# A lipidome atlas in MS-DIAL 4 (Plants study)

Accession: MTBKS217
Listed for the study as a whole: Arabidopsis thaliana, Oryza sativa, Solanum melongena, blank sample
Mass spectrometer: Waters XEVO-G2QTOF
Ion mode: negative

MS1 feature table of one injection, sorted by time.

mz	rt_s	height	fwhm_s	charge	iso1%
939.5378	564	4.0e2	3	-	-
101.9364	564	3.2e2	2	-	-
156.9804	564	2.7e2	1	-	-
951.5245	565	4.9e2	2	-	-
673.4763	565	3.2e2	2	-	-
951.5137	565	4.0e2	3	-	-
153.0656	566	2.6e2	2	-	-
187.9429	566	3.9e2	3	-	-
124.0545	566	5.0e2	4	-	-
123.0556	566	4.6e2	3	-	-
144.9227	566	4.0e2	2	-	-
134.0374	566	3.9e2	2	-	-
937.5395	567	7.8e2	1	-	-
146.9687	567	3.9e2	2	-	-
219.8466	567	3.6e2	1	-	-
245.9500	567	2.5e2	2	-	-
954.5143	567	3.6e2	2	-	-
101.9333	567	4.2e2	2	-	-
320.7144	567	3.0e2	1	-	-
145.9295	568	2.7e2	1	-	-
357.8917	568	2.6e2	2	-	-
160.8906	568	2.4e2	2	-	-
124.0511	568	6.3e2	11	-	-
136.0530	568	4.7e2	3	-	-
137.0120	568	2.6e2	3	-	-
142.8819	568	3.7e2	6	-	-
226.9033	568	3.1e2	4	-	-
199.8053	568	2.7e2	2	-	-
258.9014	568	2.4e2	3	-	-
146.9662	569	4.2e2	7	-	-
697.4828	569	4.1e2	9	-	-
134.0370	569	6.0e2	2	-	-
257.8181	569	2.8e2	3	-	-
231.9279	569	2.7e2	3	-	-
696.4727	569	3.5e2	8	-	-
377.2714	569	2.9e2	2	-	-
110.0378	569	3.6e2	1	-	-
359.8798	569	2.5e2	2	-	-
219.8444	570	3.8e2	2	-	-
673.4835	570	3.6e2	2	-	-
160.8939	570	3.2e2	2	-	-
148.0552	570	2.5e2	4	-	-
670.4587	570	3.4e2	2	-	-
201.9576	570	2.8e2	4	-	-
156.9807	570	2.5e2	2	-	-
243.9544	571	2.6e2	3	-	-
139.0533	571	3.0e2	2	-	-
162.8957	571	2.7e2	7	-	-
485.2856	571	2.4e2	2	-	-
672.4618	571	4.8e2	4	-	-
106.0404	571	3.2e2	2	-	-
156.9837	572	3.2e2	2	-	-
121.0414	572	2.6e2	3	-	-
937.5239	572	5.6e2	1	-	-
106.0381	572	3.8e2	4	-	-
150.0661	572	3.7e2	2	-	-
231.9280	573	3.5e2	2	-	-
357.8826	573	2.6e2	2	-	-
951.5167	573	6.3e2	2	-	-
137.0342	573	2.9e2	2	-	-
150.0677	573	5.3e2	1	-	-
255.8249	573	3.9e2	4	-	-
937.5409	574	7.6e2	4	-	-
952.5024	574	6.9e2	2	-	-
106.0424	574	3.7e2	2	-	-
670.4484	574	3.0e2	5	-	-
672.4759	574	3.7e2	4	-	-
107.0231	574	2.5e2	1	-	-
221.8452	574	2.9e2	5	-	-
112.9871	575	2.8e2	1	-	-
696.4724	575	3.1e2	6	-	-
219.8417	575	2.8e2	2	-	-
255.8204	575	2.4e2	2	-	-
124.0508	576	4.1e2	5	-	-
142.8820	576	4.0e2	5	-	-
181.9361	576	2.8e2	1	-	-
159.8915	576	3.2e2	2	-	-
106.0422	576	4.5e2	3	-	-
951.5181	576	3.4e2	2	-	-
197.8084	576	4.0e2	3	-	-
110.0378	576	3.9e2	2	-	-
952.5177	577	4.2e2	2	-	-
123.0568	577	4.9e2	2	-	-
219.8460	577	3.8e2	7	-	-
240.8755	577	3.7e2	1	-	-
195.8114	578	4.3e2	2	-	-
120.0566	578	3.7e2	3	-	-
187.9438	578	4.4e2	2	-	-
159.9770	578	5.2e2	6	-	-
697.4778	578	3.2e2	4	-	-
699.4983	579	2.5e2	2	-	-
197.8113	579	3.3e2	2	-	-
124.0526	579	4.7e2	4	-	-
162.8929	579	3.9e2	1	-	-
951.5069	579	4.1e2	4	-	-
195.8133	579	3.3e2	2	-	-
952.5185	580	3.2e2	3	-	-
201.9554	580	2.5e2	3	-	-
110.0389	581	3.0e2	2	-	-
106.0383	581	2.8e2	3	-	-
